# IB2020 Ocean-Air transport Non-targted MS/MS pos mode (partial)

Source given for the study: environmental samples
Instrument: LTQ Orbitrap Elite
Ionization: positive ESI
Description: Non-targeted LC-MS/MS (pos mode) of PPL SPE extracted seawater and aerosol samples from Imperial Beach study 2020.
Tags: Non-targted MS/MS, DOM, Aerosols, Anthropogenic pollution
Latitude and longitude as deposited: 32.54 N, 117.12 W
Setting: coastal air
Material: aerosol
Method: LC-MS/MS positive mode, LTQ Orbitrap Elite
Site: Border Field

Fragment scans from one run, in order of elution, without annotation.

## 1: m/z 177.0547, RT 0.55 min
177.0556[100];159.0795[24];175.0284[18];149.0591[17];123.9814[12];149.0951[8];153.9374[7];171.9501[7]

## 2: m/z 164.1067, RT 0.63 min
164.1065[100];140.0618[2]

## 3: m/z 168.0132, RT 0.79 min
144.9971[100];130.9814[15];168.0130[6];153.9972[3];140.0809[3];116.9659[2];150.0908[2];150.0543[1];124.0388[1];158.0921[1]

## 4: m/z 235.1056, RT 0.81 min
235.1063[100];151.0386[50];111.0533[18];131.9738[9];113.9632[5];217.1214[3];175.1110[2];179.1051[2];227.0126[2];211.9295[2]

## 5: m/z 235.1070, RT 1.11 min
235.1055[100];151.0383[36];111.0530[13];217.0983[3];217.0126[2];217.1582[2];131.9733[1];217.0592[1];175.0860[1];193.1205[1]

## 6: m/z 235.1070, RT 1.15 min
235.1061[100];151.0387[39];111.0532[14];217.0137[3];217.0990[3];217.1582[2];217.1208[1];175.1115[1];115.9009[1];161.0956[1]

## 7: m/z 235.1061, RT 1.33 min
235.1062[100];151.0387[36];111.0533[13];217.0136[6];217.0984[3];217.1581[1];217.0605[1];189.0907[1];175.0865[1];179.1061[1]

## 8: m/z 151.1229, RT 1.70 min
151.1223[100];123.0801[2];133.0646[1];105.0695[1];123.0437[1];120.0884[1];109.0644[1];92.0571[1];95.0850[1];95.0487[1]

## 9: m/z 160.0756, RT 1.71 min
160.0756[100];160.0865[19];160.1108[12];160.0962[5]

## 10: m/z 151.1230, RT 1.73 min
151.1224[100];123.0801[2];133.0645[1];105.0694[1];109.0643[1];120.0884[1];123.0440[1];95.0848[1];92.0573[1]

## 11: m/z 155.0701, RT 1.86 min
155.0707[100];127.0750[26];109.0644[22];137.0593[13];95.0487[10];131.9738[9];113.9632[5];93.0693[5];81.0695[4];113.0596[4]

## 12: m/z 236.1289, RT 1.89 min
236.1262[100];218.1166[25];190.1217[6];218.0796[3];176.1065[3];204.1008[2];218.1530[1];152.0415[1];190.0851[1];176.0689[1]

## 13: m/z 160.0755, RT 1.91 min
160.0746[100];132.0799[1]

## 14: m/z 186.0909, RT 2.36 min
186.0902[100];156.0563[1]

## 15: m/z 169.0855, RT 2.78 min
169.0872[100];127.0749[39];151.0749[26];123.0800[15];141.0906[12];109.0643[12];141.0543[8];99.0436[3];109.0281[3];111.0436[3]

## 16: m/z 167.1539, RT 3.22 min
167.1538[100];139.0754[1]

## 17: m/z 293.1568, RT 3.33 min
293.1567[100];171.1203[82];275.1465[5];172.1237[4];105.0331[3];153.1098[2];127.1305[2]

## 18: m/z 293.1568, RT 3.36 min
293.1568[100];171.1202[83];275.1465[5];105.0330[3];172.1237[3];153.1098[2];127.1306[1]

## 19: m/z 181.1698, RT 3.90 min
181.1697[100];181.0764[60];181.0853[34]

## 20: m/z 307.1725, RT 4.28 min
185.1360[100];307.1736[88];186.1393[2];275.1461[2];153.1099[1];85.0836[1];105.0331[1];248.1634[1]

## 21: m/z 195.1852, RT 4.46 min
195.1852[100];177.0908[1];135.0802[1];149.0959[1];153.0911[1]

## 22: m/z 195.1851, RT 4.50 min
195.1850[100];177.0904[1];149.0958[1];135.0801[1];153.0904[1]

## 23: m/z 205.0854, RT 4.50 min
205.0890[100];190.0620[2]

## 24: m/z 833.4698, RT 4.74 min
833.4685[100]

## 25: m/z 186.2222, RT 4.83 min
186.2213[100];130.1587[1];156.0569[1]

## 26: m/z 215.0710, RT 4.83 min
215.0703[100];121.0282[37];187.0750[2];187.1109[1];173.0962[1];159.0800[1];197.0941[1];197.0593[1];169.1000[1];173.0595[1]

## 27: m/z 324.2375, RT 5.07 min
306.2046[100];292.1531[42];306.1375[40];306.1714[39];182.1164[31];296.0902[30];151.0739[25];288.1930[21];296.1289[20];264.1239[20]

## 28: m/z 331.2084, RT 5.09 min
331.2080[100];330.1966[13]

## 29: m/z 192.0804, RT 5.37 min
192.0812[100];169.0645[8];174.0898[1];164.0787[1];164.1059[1];152.0574[1]

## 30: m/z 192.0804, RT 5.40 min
192.0810[100];169.0645[6];174.0917[1];164.1065[1];164.0797[1]

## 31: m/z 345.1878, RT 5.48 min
345.1882[100];299.1829[3];327.1213[1];299.1264[1];285.1107[1];313.1069[1]

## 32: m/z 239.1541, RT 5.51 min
239.1530[100];221.1164[3];221.0583[2];179.1065[1];193.1220[1];203.1062[1];221.1523[1];207.1008[1];211.0754[1];175.1116[1]

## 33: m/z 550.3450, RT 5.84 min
550.3446[100];363.2242[37];374.0782[1];297.2807[1]

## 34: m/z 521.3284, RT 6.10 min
521.3281[100];520.3168[11]

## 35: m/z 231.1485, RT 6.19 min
119.0487[100];231.1512[62];96.0804[5];213.0901[3];203.1061[2];189.0907[2];185.0955[2];118.0649[2];114.0911[2];185.1321[1]

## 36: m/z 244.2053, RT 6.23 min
244.2052[100];244.0302[22];244.1107[11];244.1726[6];244.1333[5];243.0918[1]

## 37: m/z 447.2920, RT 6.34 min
447.2982[100];401.2523[1]

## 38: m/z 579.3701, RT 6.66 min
579.3701[100];578.3581[11]

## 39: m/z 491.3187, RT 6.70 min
491.3181[100];447.2357[1]

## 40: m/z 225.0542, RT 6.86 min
219.0803[100];205.0646[85];183.1850[68];197.0957[41];177.0691[23];197.0589[19];207.1181[17];169.1012[16];183.0799[16];181.1011[14]

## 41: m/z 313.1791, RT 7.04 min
313.1761[100];159.0800[19];185.0957[13];267.1736[7];157.1007[2];197.0953[1];211.1112[1];145.0646[1];252.1479[1];239.1784[1]

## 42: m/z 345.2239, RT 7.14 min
345.2278[100];327.1960[7];327.1569[6];285.1458[4];240.2322[4];107.0854[4];313.1064[4];285.1129[3];328.1226[3];301.1778[3]

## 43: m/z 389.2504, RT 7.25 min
389.2534[100];332.1158[4];371.1830[3];345.2055[3];329.1736[3];121.0648[2];357.1673[2];371.2235[2];107.0854[2];149.0964[2]

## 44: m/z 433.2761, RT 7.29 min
433.2751[100];432.2639[19]

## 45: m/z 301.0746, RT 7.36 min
301.0745[100];283.0750[21];284.0785[2];283.1692[1];283.1311[1];290.0148[1];241.1233[1]

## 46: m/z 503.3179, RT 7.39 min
503.3180[100]

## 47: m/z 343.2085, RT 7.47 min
343.2088[100];240.2319[10];241.2353[3]

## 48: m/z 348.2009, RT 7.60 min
113.0593[100]

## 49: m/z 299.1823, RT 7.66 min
299.1818[100];281.1527[1];281.1162[1];239.1057[1];281.0792[1];243.0988[1];253.1585[1];271.0928[1];281.1885[1];287.9993[1]

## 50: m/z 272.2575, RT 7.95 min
272.2583[100];104.0701[5]

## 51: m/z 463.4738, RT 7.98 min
214.2522[100];445.2578[3];251.1259[2];233.8453[2];293.0154[2];428.2171[2];454.4922[2];342.0531[2];189.1870[2];382.3183[2]

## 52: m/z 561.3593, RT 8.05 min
561.3593[100]

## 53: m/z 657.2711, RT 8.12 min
381.1506[100];657.2657[87];367.1352[82];295.1140[74];467.1868[71];281.0986[70];399.1610[57];553.2230[52];485.1971[46];313.1247[37]

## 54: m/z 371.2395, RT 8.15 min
371.2395[100];371.2041[11]

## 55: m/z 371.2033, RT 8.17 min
371.2033[100];371.2401[15]

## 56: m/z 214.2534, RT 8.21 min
214.2522[100];213.0696[16];214.0735[11];214.0673[9];214.1203[4];214.1573[2]

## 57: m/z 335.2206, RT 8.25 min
335.2178[100];289.2153[12];317.2094[10];271.2045[9];179.1060[8];317.2456[5];133.1004[4];299.1990[4];243.2098[4];317.1733[3]

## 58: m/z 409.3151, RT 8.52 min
409.2187[100];409.2643[37];409.0986[30];409.1803[25];409.0056[19];407.9974[14]

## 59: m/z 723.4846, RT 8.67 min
723.4848[100];266.0140[1]

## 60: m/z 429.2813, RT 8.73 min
429.2808[100]

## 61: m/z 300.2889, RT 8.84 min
287.9988[100]

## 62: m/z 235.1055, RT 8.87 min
235.1055[100];151.0387[57];111.0532[25];152.0419[3]

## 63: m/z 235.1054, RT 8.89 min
235.1057[100];151.0388[48];111.0533[17];152.0419[1]

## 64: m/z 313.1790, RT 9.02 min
185.0957[100];267.1734[31];295.1682[14];211.1110[12];109.1010[12];95.0850[12];285.1257[11];197.0958[10];81.0696[10];268.2632[10]

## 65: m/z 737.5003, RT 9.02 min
737.4995[100];737.6129[3];737.6622[3]

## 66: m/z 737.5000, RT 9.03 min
737.4998[100]

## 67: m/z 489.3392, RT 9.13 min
489.3387[100];104.1066[1]

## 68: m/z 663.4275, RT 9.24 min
663.4271[100]

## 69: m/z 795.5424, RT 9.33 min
795.5419[100];795.6698[3];795.7240[3]

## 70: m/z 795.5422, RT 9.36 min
795.5418[100];795.6690[4];795.7244[3]

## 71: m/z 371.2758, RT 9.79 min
371.2760[100]

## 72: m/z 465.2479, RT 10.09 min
385.2770[100];133.0854[75];372.2115[60];430.5268[57];202.1504[51];197.7680[49];139.1216[48];74.0936[48];229.2486[48];99.0719[47]

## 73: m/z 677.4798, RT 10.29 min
677.4793[100]

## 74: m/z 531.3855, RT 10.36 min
531.3854[100];411.3073[2]

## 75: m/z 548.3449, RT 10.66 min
123.0795[100];109.1005[90];151.0746[87];89.0592[83];81.0695[83];97.0642[81];169.0856[77];123.1161[75];137.1319[71];181.0842[71]

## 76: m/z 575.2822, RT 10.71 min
575.2825[100];455.3335[4];456.3356[1];495.3260[1]

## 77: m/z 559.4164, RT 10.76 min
559.4167[100]

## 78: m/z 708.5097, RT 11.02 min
551.3267[100];495.2643[94];607.3871[29];439.2037[7];197.0593[5];663.4438[4]

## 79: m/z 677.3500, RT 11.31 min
677.3502[100];505.3482[3];489.3529[3];557.4007[3];421.2180[3];211.0930[2];490.3561[2];195.0986[2];506.3500[1];558.4028[1]

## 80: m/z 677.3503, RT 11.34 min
677.3507[100];557.4008[3];421.2187[3];489.3545[3];505.3495[3];558.4058[1];211.0937[1];195.0987[1];490.3537[1];422.2199[1]

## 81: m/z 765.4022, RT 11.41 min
765.4007[100];280.8983[3];645.4432[3];366.6875[2];200.9318[1];499.2628[1];703.2162[1];352.3350[1];108.1473[1];244.8144[1]

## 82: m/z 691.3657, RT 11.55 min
691.3644[100];571.4096[3];572.4163[1];190.8547[1];660.0222[1];491.0844[1];172.9103[1];324.3361[1];546.5880[1];651.1058[1]

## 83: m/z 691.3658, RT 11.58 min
691.3643[100];571.4150[4];572.4169[1];341.0367[1];236.1620[1];166.1252[1];533.3743[1];357.0495[1];404.6965[1];81.8726[1]

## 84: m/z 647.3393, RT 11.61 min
647.3391[100];527.3899[4];528.3937[1]

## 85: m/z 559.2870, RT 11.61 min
559.2875[100];439.3390[3];479.3346[1]

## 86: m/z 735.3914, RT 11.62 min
735.3912[100];615.4425[2];616.4483[1]

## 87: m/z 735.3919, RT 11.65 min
735.3914[100];615.4445[3];616.4429[1]

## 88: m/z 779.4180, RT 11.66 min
779.4166[100];659.4730[2];660.4681[1]

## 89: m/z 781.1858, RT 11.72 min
781.1860[100];263.9924[5];717.7934[4];410.0267[4];520.2776[4];178.0844[4];497.4529[4];172.8323[4];229.7360[4];614.9528[4]

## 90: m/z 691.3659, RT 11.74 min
691.3658[100];571.4183[3];572.4109[1];211.0933[1];503.3617[1];319.8425[1];481.3881[1];606.9078[1];587.4064[1];124.9445[1]

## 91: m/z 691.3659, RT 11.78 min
691.3649[100];571.4104[3];435.2334[2];211.0930[2];503.3642[2];505.3444[1];375.4217[1];481.3832[1];215.9749[1];611.4164[1]

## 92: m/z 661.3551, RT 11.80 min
661.3553[100];541.4034[4];489.3534[3];405.2213[2];542.4104[1];467.3668[1];417.9705[1];611.8594[1];484.0175[1];466.6624[1]

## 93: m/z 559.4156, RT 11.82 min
559.4136[100];471.9752[1];334.0334[1];274.2609[1];322.7037[1];149.1926[1];206.7928[1];174.2119[1]

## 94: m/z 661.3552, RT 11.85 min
661.3549[100];489.3512[5];541.4040[3];405.2249[2];377.1944[2];503.3686[1];195.0994[1];467.3716[1];106.9445[1];103.9129[1]

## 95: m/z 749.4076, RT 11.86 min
749.4044[100];385.1778[2];647.3631[2];439.2487[2];569.6499[1];120.9132[1];402.8157[1];492.9668[1];98.0934[1];95.0590[1]

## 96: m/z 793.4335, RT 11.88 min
793.4253[100];791.3342[4];470.0617[4];460.4733[3];268.9326[3];99.0984[3];366.7687[3];783.7762[3];142.9500[3];95.8964[3]

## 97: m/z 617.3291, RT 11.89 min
617.3286[100];497.3802[3];537.3655[1];378.3188[1];224.9500[1];439.8695[1]

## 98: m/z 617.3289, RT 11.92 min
617.3231[100];497.3812[5];78.9279[1];233.9043[1];190.1013[1];259.9344[1];366.9263[1];273.9867[1];84.0623[1];96.0511[1]

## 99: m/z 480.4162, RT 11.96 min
98.9837[100];71.0857[10];116.9944[9];142.9383[7];239.1476[6];165.2016[3];307.3493[3];176.0491[3];89.0596[3];166.1242[3]

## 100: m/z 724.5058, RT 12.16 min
567.3220[100];511.2583[86];623.3836[45];495.2662[30];551.3262[30];724.4988[30];439.1996[16];435.3385[8];679.9275[7];261.1790[7]
